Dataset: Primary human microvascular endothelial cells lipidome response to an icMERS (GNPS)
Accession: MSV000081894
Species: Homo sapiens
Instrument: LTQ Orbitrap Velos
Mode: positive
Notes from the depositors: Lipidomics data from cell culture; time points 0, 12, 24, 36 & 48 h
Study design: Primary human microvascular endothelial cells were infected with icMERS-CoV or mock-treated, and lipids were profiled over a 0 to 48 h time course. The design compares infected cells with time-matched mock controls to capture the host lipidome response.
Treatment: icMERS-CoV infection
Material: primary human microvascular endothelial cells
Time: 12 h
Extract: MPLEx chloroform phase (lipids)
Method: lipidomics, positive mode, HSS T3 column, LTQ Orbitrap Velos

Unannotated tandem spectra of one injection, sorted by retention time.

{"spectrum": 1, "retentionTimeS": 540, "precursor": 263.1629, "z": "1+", "mzs": [109.1324, 113.1246, 123.0700, 135.1245, 137.0499, 141.0546, 149.0615, 151.0727, 163.1864, 165.1882, 175.1826, 177.1192, 179.1112, 187.2372, 189.1197, 191.1690, 193.1479, 201.2052, 203.1530, 205.2204, 207.1259, 217.1196, 219.2393, 221.2347, 227.2494, 233.2464, 235.1774, 245.1572], "intensities": [3, 5, 7, 6, 3, 65, 15, 3, 6, 4, 6, 5, 6, 3, 8, 4, 4, 3, 7, 8, 15, 28, 4, 6, 5, 5, 5, 100]}

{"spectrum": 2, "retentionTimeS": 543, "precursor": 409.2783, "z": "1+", "mzs": [123.0764, 140.1415, 243.1451, 255.1837, 269.1576, 283.2668, 287.1611, 291.2765, 292.9333, 297.2654, 309.3316, 321.3436, 326.1489, 327.1484, 335.2297, 336.2449, 349.2087, 351.3091, 353.3193, 363.3937, 367.2636, 373.3306, 377.3430, 390.2962, 391.2756, 392.2409, 393.2889, 394.2726], "intensities": [7, 7, 5, 7, 5, 5, 7, 5, 5, 4, 7, 11, 8, 18, 7, 21, 12, 14, 8, 8, 5, 9, 6, 7, 95, 100, 8, 45]}

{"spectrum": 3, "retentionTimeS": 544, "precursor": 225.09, "mzs": [95.0847, 105.0326, 109.1005, 123.1162, 127.0748, 165.0691, 179.1786, 197.0953, 207.1735, 225.0901], "intensities": [2, 4, 4, 4, 2, 21, 3, 100, 3, 96]}

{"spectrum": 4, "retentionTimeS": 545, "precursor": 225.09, "mzs": [83.1138, 109.0983, 127.1712, 137.1237, 141.0434, 147.1436, 149.1237, 151.1549, 155.1738, 165.1461, 167.1557, 179.2195, 183.1617, 189.1695, 193.2221, 197.1351, 206.1787, 207.2122], "intensities": [6, 16, 10, 13, 11, 2, 6, 15, 12, 13, 12, 40, 5, 16, 3, 29, 3, 100]}

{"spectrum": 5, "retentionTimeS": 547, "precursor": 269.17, "mzs": [109.1255, 123.1419, 127.1475, 135.0948, 137.1654, 149.1785, 151.1491, 163.1936, 177.1950, 191.2237, 193.2242, 195.1440, 209.1389, 213.1204, 223.2125, 233.2469, 237.1339, 251.1810], "intensities": [9, 10, 10, 7, 9, 3, 3, 4, 3, 5, 11, 100, 3, 6, 6, 28, 43, 43]}

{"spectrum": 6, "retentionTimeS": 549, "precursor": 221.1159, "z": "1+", "mzs": [125.0591, 133.0645, 133.1008, 135.0801, 137.0593, 147.0799, 149.0957, 151.0748, 151.1112, 161.0959, 165.0540, 165.0907, 175.1111, 179.1060, 193.1216, 203.1061, 203.1425, 221.1166], "intensities": [1, 1, 1, 1, 6, 2, 1, 3, 2, 1, 22, 2, 3, 10, 12, 1, 2, 100]}

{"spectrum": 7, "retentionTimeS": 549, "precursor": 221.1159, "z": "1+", "mzs": [99.0813, 123.1478, 137.1375, 149.1863, 151.1607, 161.1340, 163.1747, 165.1080, 175.2194, 179.1306, 193.2460, 203.0949], "intensities": [4, 3, 3, 3, 4, 2, 6, 100, 5, 9, 13, 33]}

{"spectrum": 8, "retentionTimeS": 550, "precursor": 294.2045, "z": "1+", "mzs": [221.0906, 238.2344, 276.2171, 277.1312], "intensities": [78, 2, 14, 100]}

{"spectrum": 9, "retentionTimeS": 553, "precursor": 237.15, "mzs": [56.9657, 109.1458, 119.0707, 121.0816, 123.1204, 127.0787, 135.0970, 137.1023, 139.1454, 149.0816, 153.1194, 163.1634, 167.1435, 177.1427, 179.1422, 181.1846, 191.1363, 193.1805, 195.2113, 201.1997, 205.1253, 209.1620, 219.1813], "intensities": [3, 4, 3, 45, 5, 2, 4, 3, 5, 4, 6, 6, 9, 7, 12, 9, 9, 5, 4, 6, 3, 16, 100]}

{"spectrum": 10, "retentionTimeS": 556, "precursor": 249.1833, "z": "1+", "mzs": [107.0485, 109.1006, 121.0642, 123.0436, 123.0799, 127.1112, 133.0642, 135.0799, 147.0799, 149.0591, 149.0955, 151.0747, 161.0955, 163.1112, 165.0904, 175.1111, 177.1268, 179.1059, 189.1267, 191.1423, 193.1215, 203.1423, 207.1371, 217.1410, 221.1508, 231.1372, 231.1733, 249.1839], "intensities": [2, 6, 1, 1, 1, 1, 2, 22, 4, 3, 10, 13, 5, 4, 4, 18, 3, 7, 3, 2, 13, 5, 1, 1, 1, 6, 9, 100]}

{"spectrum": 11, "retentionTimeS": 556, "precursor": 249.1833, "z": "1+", "mzs": [127.1170, 135.0755, 149.0775, 151.1956, 161.1318, 163.1302, 165.0927, 175.1396, 176.1334, 177.1671, 179.1486, 189.2094, 191.1467, 193.1148, 203.1452, 207.1621, 217.0876, 221.2798, 231.1806], "intensities": [4, 27, 13, 6, 7, 6, 3, 29, 6, 5, 12, 5, 8, 31, 6, 4, 2, 3, 100]}

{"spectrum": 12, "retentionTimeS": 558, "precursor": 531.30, "mzs": [105.0695, 116.1061, 121.0640, 133.0854, 165.0905, 177.1111, 191.1066, 209.1162, 233.1891, 235.1337, 253.1395, 259.2056, 271.1527, 277.2149, 315.1791, 321.2411, 359.2047, 471.3291], "intensities": [3, 2, 9, 45, 24, 16, 3, 13, 10, 3, 3, 2, 7, 35, 5, 9, 100, 67]}

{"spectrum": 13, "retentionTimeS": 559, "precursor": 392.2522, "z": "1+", "mzs": [207.1120, 224.1386, 308.1954, 374.2420, 392.2526], "intensities": [6, 3, 100, 41, 21]}

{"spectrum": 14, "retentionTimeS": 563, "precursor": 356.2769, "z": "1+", "mzs": [205.1752, 227.0769, 233.1054, 234.1215, 300.2446, 311.3828, 320.2731, 338.3507, 339.2321], "intensities": [2, 100, 3, 4, 5, 2, 7, 18, 75]}

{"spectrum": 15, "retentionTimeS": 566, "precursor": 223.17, "mzs": [111.1143, 113.0672, 121.1633, 123.0748, 125.1500, 127.1129, 135.1584, 139.0985, 147.1799, 149.1508, 151.1414, 153.0789, 165.1390, 166.1616, 167.0854, 177.2207, 179.2093, 181.1912, 187.1535, 191.1962, 194.1646, 195.1886, 205.1459, 207.1273], "intensities": [3, 3, 4, 9, 3, 3, 5, 16, 10, 9, 3, 14, 15, 5, 17, 14, 5, 6, 7, 3, 3, 8, 100, 3]}

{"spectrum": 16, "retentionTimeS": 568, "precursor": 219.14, "mzs": [89.1254, 109.1425, 119.1553, 123.1471, 135.0560, 137.1585, 145.1033, 147.0466, 149.0868, 159.1601, 161.1016, 163.1124, 173.1027, 175.1700, 177.2216, 191.2086, 201.1620], "intensities": [4, 5, 3, 9, 20, 4, 17, 3, 34, 7, 11, 38, 8, 8, 20, 18, 100]}

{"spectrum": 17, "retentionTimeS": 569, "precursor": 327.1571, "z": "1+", "mzs": [121.0278, 149.0592, 177.0539, 177.0902, 205.0850, 281.1155, 309.1471], "intensities": [3, 40, 8, 2, 100, 3, 41]}

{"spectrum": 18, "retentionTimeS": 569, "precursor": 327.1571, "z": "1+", "mzs": [149.0435, 205.0921, 251.0371, 291.2756, 309.1973], "intensities": [32, 100, 3, 2, 49]}

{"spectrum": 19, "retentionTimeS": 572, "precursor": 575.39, "mzs": [515.3939, 558.3593, 559.4374], "intensities": [23, 100, 12]}

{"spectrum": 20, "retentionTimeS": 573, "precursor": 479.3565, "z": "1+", "mzs": [102.1271, 103.1307, 120.9920, 123.9205, 151.0067, 161.0358, 163.0511, 165.0661, 179.0461, 193.0615, 198.0939, 207.7899, 209.2088, 228.1121, 245.0950, 273.0284, 308.1955, 331.1410, 339.8755, 367.0693, 367.2669, 369.1811, 374.2421, 392.2525, 414.2064, 423.1311, 447.1675, 466.1607], "intensities": [5, 5, 2, 3, 2, 9, 31, 3, 25, 61, 2, 2, 2, 2, 4, 5, 49, 2, 2, 6, 3, 6, 33, 66, 2, 100, 10, 2]}

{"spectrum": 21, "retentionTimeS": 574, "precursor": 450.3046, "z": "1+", "mzs": [377.2924, 390.3472, 392.2281, 392.8735, 405.2868, 415.3701, 432.4727, 433.3001], "intensities": [3, 2, 100, 4, 13, 3, 8, 7]}

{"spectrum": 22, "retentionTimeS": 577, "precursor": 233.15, "mzs": [107.0806, 109.1209, 111.1345, 121.1254, 133.1601, 135.1243, 137.1702, 149.1293, 151.1978, 163.1613, 173.2022, 175.1697, 177.1662, 187.1541, 189.1526, 191.1663, 205.1454, 206.0146, 215.1608, 216.1881], "intensities": [5, 9, 9, 10, 2, 45, 16, 66, 4, 77, 7, 11, 51, 15, 8, 30, 49, 3, 100, 2]}

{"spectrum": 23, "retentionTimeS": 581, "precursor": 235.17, "mzs": [55.0099, 69.0576, 85.0823, 97.1170, 109.0944, 111.1277, 113.1476, 123.1260, 133.1352, 135.1268, 137.0609, 139.1233, 147.0627, 149.1291, 151.0593, 161.1819, 163.1863, 165.1003, 167.1038, 175.1243, 177.1397, 179.0983, 189.1614, 191.1096, 193.1092, 199.1101, 207.2115, 217.1544], "intensities": [3, 10, 3, 28, 4, 12, 12, 7, 3, 20, 13, 3, 3, 11, 43, 12, 3, 72, 4, 17, 10, 53, 11, 3, 22, 3, 20, 100]}

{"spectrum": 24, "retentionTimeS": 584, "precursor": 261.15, "mzs": [135.1444, 139.1547, 149.1308, 163.1171, 173.1649, 175.1414, 177.1245, 187.1072, 189.1399, 191.1431, 201.1288, 203.2393, 205.0827, 215.1307, 217.1812, 219.1094, 233.1302, 243.1701], "intensities": [4, 9, 8, 5, 2, 6, 10, 7, 5, 30, 8, 9, 15, 39, 6, 7, 14, 100]}

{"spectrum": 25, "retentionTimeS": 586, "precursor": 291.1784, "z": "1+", "mzs": [123.1531, 133.1778, 135.0978, 137.1632, 149.0524, 151.0933, 163.1445, 169.1273, 173.1552, 175.1651, 177.2020, 179.0439, 189.1865, 203.1790, 207.1343, 217.2161, 219.2036, 221.1502, 231.1923, 233.0450, 233.9909, 235.0755, 245.1609, 247.2583, 249.1389, 255.1201, 263.2040, 273.1955], "intensities": [3, 2, 3, 3, 8, 15, 3, 19, 3, 3, 4, 29, 2, 2, 6, 4, 2, 21, 3, 4, 6, 100, 7, 3, 6, 3, 4, 79]}

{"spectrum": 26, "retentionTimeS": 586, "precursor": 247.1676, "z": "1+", "mzs": [107.0849, 125.0956, 135.0800, 147.0799, 149.0592, 149.0956, 151.0748, 159.0798, 161.0957, 163.0748, 163.1112, 173.0954, 175.1112, 177.0903, 177.1261, 187.1113, 189.1268, 191.1060, 191.1431, 200.1192, 201.1265, 203.1423, 205.1217, 219.1373, 219.1737, 229.1216, 229.1578, 247.1682], "intensities": [1, 4, 5, 2, 8, 7, 1, 2, 2, 4, 7, 4, 4, 26, 1, 3, 4, 24, 1, 1, 7, 3, 1, 3, 2, 1, 16, 100]}

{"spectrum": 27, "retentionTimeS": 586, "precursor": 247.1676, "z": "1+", "mzs": [107.1346, 123.1546, 125.0821, 135.1154, 149.1106, 151.0805, 161.2100, 163.1398, 173.1507, 175.1149, 177.0948, 187.1052, 189.1732, 191.1325, 201.1469, 203.1347, 205.1809, 219.2034, 229.2079], "intensities": [3, 2, 7, 8, 14, 3, 2, 8, 6, 8, 42, 4, 15, 79, 6, 8, 4, 12, 100]}

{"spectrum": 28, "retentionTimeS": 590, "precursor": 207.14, "mzs": [57.0052, 81.0705, 107.0137, 109.1106, 119.0917, 123.0732, 124.1067, 125.1199, 133.0475, 137.1235, 147.1422, 149.1664, 151.1471, 161.1029, 163.0799, 165.1093, 189.1613], "intensities": [55, 5, 5, 32, 8, 59, 14, 2, 9, 66, 10, 43, 48, 13, 19, 30, 100]}

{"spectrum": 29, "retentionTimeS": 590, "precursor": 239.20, "mzs": [95.0848, 97.1004, 109.1006, 111.0800, 113.0591, 121.1006, 123.0799, 123.1163, 137.0951, 137.1320, 139.1114, 141.0907, 151.1111, 151.1474, 155.1061, 163.1474, 165.1263, 169.1219, 179.1424, 181.1579, 183.1370, 193.1943, 197.1895, 203.1786, 211.1106, 221.1522, 221.1892, 239.1995], "intensities": [5, 3, 10, 3, 8, 3, 6, 9, 4, 7, 2, 3, 5, 2, 6, 5, 4, 3, 4, 7, 5, 10, 4, 6, 2, 4, 17, 100]}

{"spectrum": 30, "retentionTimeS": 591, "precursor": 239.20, "mzs": [71.1005, 85.0954, 95.0945, 109.1447, 111.0723, 113.1245, 121.1521, 127.0635, 133.1403, 137.0680, 139.0850, 141.0657, 149.1565, 151.1708, 155.1576, 163.1484, 165.1829, 169.1560, 179.1521, 181.2022, 183.0235, 193.1752, 195.2276, 197.1286, 203.1859, 211.2104, 221.1588, 222.2181], "intensities": [3, 3, 3, 8, 4, 4, 4, 5, 3, 8, 3, 4, 2, 6, 9, 7, 11, 9, 8, 15, 10, 27, 2, 3, 20, 3, 100, 8]}

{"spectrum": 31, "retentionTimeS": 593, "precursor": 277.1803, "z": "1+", "mzs": [149.0592, 155.1062, 165.0540, 165.0906, 193.1216, 221.1165, 233.1891, 259.1683, 277.1788], "intensities": [3, 4, 16, 2, 5, 100, 2, 3, 94]}

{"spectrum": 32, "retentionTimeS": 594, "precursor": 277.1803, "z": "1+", "mzs": [149.1461, 155.0709, 165.0808, 193.1898, 203.1766, 219.1592, 221.0973, 231.1409, 233.2311, 249.1844, 259.1738], "intensities": [3, 12, 8, 3, 2, 3, 100, 3, 3, 6, 18]}

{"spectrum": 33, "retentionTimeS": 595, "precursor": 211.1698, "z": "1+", "mzs": [69.0907, 83.1076, 95.1174, 97.1306, 109.1127, 123.0985, 127.0849, 137.0939, 141.0747, 151.1353, 155.0898, 165.1846, 169.0858, 175.1296, 193.1556], "intensities": [5, 9, 8, 10, 23, 19, 16, 10, 17, 5, 10, 100, 3, 4, 27]}

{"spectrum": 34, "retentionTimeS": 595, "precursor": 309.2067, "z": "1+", "mzs": [115.0384, 121.1007, 133.1006, 165.0539, 175.1112, 179.1058, 193.1216, 197.0800, 203.1058, 207.1121, 208.1157, 221.1164, 224.1385, 225.1416, 253.1425, 277.1787, 309.2025], "intensities": [23, 3, 3, 8, 4, 3, 10, 5, 4, 13, 8, 94, 9, 5, 100, 6, 49]}

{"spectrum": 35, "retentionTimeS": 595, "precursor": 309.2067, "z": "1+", "mzs": [115.0720, 161.1456, 193.1642, 199.2035, 207.1666, 208.2428, 221.1458, 225.1985, 231.2633, 249.3113, 253.1757, 259.2184, 263.1949, 273.3321, 277.1621, 291.2796], "intensities": [7, 3, 4, 2, 6, 6, 64, 3, 3, 2, 100, 2, 9, 3, 49, 23]}

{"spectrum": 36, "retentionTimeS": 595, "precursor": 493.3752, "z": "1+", "mzs": [102.1271], "intensities": [100]}

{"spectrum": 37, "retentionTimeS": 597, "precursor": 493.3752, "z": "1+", "mzs": [102.1354, 209.1827, 335.2668, 361.3146, 363.2251, 375.2686, 381.3966, 392.2530, 393.3970, 417.2013, 419.4227, 433.3286, 435.4177, 437.1923, 447.3307, 448.3515, 450.9150, 457.3412, 461.3594, 475.3278, 476.2768, 484.4053, 485.0208], "intensities": [79, 2, 2, 2, 2, 4, 4, 100, 2, 3, 3, 9, 9, 2, 3, 12, 2, 4, 3, 42, 22, 5, 5]}

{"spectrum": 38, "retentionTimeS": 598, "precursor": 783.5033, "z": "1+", "mzs": [374.2790, 390.3836, 391.3383, 392.2644, 397.2331, 605.6441, 627.6071, 645.1768, 653.4260, 696.5389, 725.4633, 737.4349, 738.5762, 739.7889, 748.4930, 751.6630, 752.8322, 753.6722, 765.5959, 766.5848, 767.6840, 775.0568], "intensities": [14, 2, 9, 100, 3, 2, 3, 3, 3, 3, 7, 2, 3, 2, 5, 3, 4, 6, 18, 15, 2, 3]}

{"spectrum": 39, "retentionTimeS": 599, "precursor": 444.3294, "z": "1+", "mzs": [121.0642, 133.0854, 147.0798, 165.0904, 177.1114, 209.1164, 227.1268, 233.1890, 271.1527, 277.2152, 315.1789, 321.2410, 427.3033], "intensities": [34, 52, 7, 48, 11, 25, 7, 18, 6, 28, 100, 4, 11]}

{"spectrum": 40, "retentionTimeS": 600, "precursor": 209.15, "mzs": [107.1356, 121.0566, 135.1559, 139.0439, 149.1144, 151.1329, 153.1496, 163.1803, 165.2167, 167.1658, 191.1885, 192.0981], "intensities": [3, 18, 8, 14, 16, 8, 16, 17, 9, 9, 100, 2]}

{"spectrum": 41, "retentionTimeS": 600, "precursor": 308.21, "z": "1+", "mzs": [102.0906, 207.1120, 224.1386, 225.1225, 290.1850, 291.1699], "intensities": [6, 100, 60, 3, 7, 4]}

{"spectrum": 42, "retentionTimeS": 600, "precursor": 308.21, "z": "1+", "mzs": [206.0520, 207.0697, 208.1120, 221.2162, 224.1163, 225.1264, 252.2142, 253.2206, 276.1071, 277.1864, 290.1867, 291.1369], "intensities": [3, 100, 3, 2, 47, 15, 3, 5, 2, 3, 24, 27]}

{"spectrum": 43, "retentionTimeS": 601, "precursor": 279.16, "mzs": [127.1214, 137.1205, 139.0627, 141.1368, 149.0524, 151.0789, 153.1656, 157.1432, 163.1920, 165.1408, 167.1512, 173.2223, 179.1703, 181.2018, 191.2451, 195.1421, 203.2592, 205.0265, 219.2701, 221.1898, 222.2043, 223.1478, 233.2413, 235.2852, 237.2075, 243.2345, 251.2592, 261.1976], "intensities": [3, 5, 5, 4, 36, 7, 4, 3, 4, 4, 5, 3, 4, 5, 5, 11, 6, 100, 5, 9, 4, 16, 11, 3, 5, 15, 2, 84]}

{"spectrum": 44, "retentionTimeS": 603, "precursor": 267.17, "mzs": [98.9989, 109.0895, 123.1415, 155.0334, 209.2268, 211.0637, 231.1631, 235.1019, 249.2199], "intensities": [9, 2, 2, 20, 5, 100, 7, 3, 21]}

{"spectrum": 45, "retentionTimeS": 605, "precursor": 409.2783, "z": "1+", "mzs": [137.1816, 140.1692, 217.1765, 231.2653, 233.2554, 237.1789, 251.3131, 255.2188, 279.2957, 287.0944, 288.1806, 293.1412, 307.1943, 309.2967, 321.3604, 331.1564, 335.2486, 349.2628, 353.3638, 363.3565, 364.3042, 368.3692, 373.3773, 374.3645, 377.3102, 391.3029, 392.3467, 400.3770], "intensities": [4, 3, 4, 3, 3, 3, 3, 5, 3, 6, 4, 6, 3, 5, 3, 4, 7, 19, 5, 19, 2, 2, 8, 5, 4, 100, 39, 3]}

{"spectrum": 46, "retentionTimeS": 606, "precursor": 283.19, "mzs": [97.1183, 123.1482, 135.1781, 149.1727, 151.1991, 155.2018, 157.0915, 163.1240, 177.1287, 181.2267, 191.1701, 193.1551, 195.1543, 199.2177, 205.1757, 209.1420, 223.1837, 227.1009, 233.1489, 237.2007, 247.1951, 251.1693, 265.2055, 266.2334], "intensities": [2, 4, 3, 2, 4, 2, 9, 4, 4, 5, 7, 2, 16, 3, 13, 12, 16, 6, 35, 22, 23, 26, 100, 2]}

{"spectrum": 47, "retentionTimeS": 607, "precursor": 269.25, "mzs": [95.1024, 99.0860, 109.1134, 123.0925, 127.1077, 137.1118, 141.1591, 149.1133, 151.1314, 155.1309, 163.1355, 165.1875, 167.1470, 177.1327, 181.1390, 191.1349, 193.2102, 195.1963, 205.2432, 209.2061, 211.1913, 213.1587, 223.1833, 225.2117, 233.2336, 237.0908, 251.1768, 251.7782], "intensities": [6, 6, 34, 28, 40, 22, 4, 8, 9, 4, 13, 6, 3, 10, 5, 14, 6, 5, 4, 4, 5, 8, 15, 8, 100, 3, 89, 3]}

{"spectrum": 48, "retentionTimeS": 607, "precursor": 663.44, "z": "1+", "mzs": [121.0640, 131.0703, 133.0853, 140.1432, 147.0799, 149.0955, 163.1101, 165.0904, 177.1113, 191.1060, 209.1159, 233.1888, 259.2048, 277.2150, 383.1376, 439.2009, 495.2631, 551.3262, 607.3879, 663.4325], "intensities": [16, 2, 38, 4, 12, 4, 2, 18, 7, 3, 5, 34, 2, 39, 7, 41, 100, 22, 5, 7]}

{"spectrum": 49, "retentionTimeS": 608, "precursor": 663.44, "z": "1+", "mzs": [551.3892, 602.4597, 603.4862, 607.4462, 645.8245, 646.5108, 655.2191], "intensities": [6, 2, 67, 35, 9, 100, 2]}

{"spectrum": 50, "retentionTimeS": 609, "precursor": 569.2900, "mzs": [135.0408, 149.0368, 158.9623, 173.1436, 191.1392, 265.1075, 283.1644, 285.1207, 307.2166, 325.1792, 327.2248, 457.1707, 475.2828, 486.2991, 497.1615, 497.9129, 509.3477, 511.4296, 539.1935, 551.4006, 552.3684, 559.1661, 560.2789, 560.9963, 569.2890], "intensities": [35, 3, 4, 5, 2, 19, 7, 62, 2, 63, 26, 5, 3, 7, 11, 4, 2, 3, 2, 8, 7, 3, 100, 34, 5]}

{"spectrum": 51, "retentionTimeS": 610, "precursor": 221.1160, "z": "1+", "mzs": [119.0484, 125.0591, 133.0643, 133.1007, 135.0798, 137.0591, 147.0798, 149.0954, 151.0746, 151.1112, 161.0955, 165.0539, 165.0905, 175.1110, 179.1059, 193.1215, 203.1060, 203.1422, 221.1164], "intensities": [1, 1, 1, 1, 1, 6, 2, 1, 3, 2, 1, 22, 2, 3, 8, 13, 1, 2, 100]}
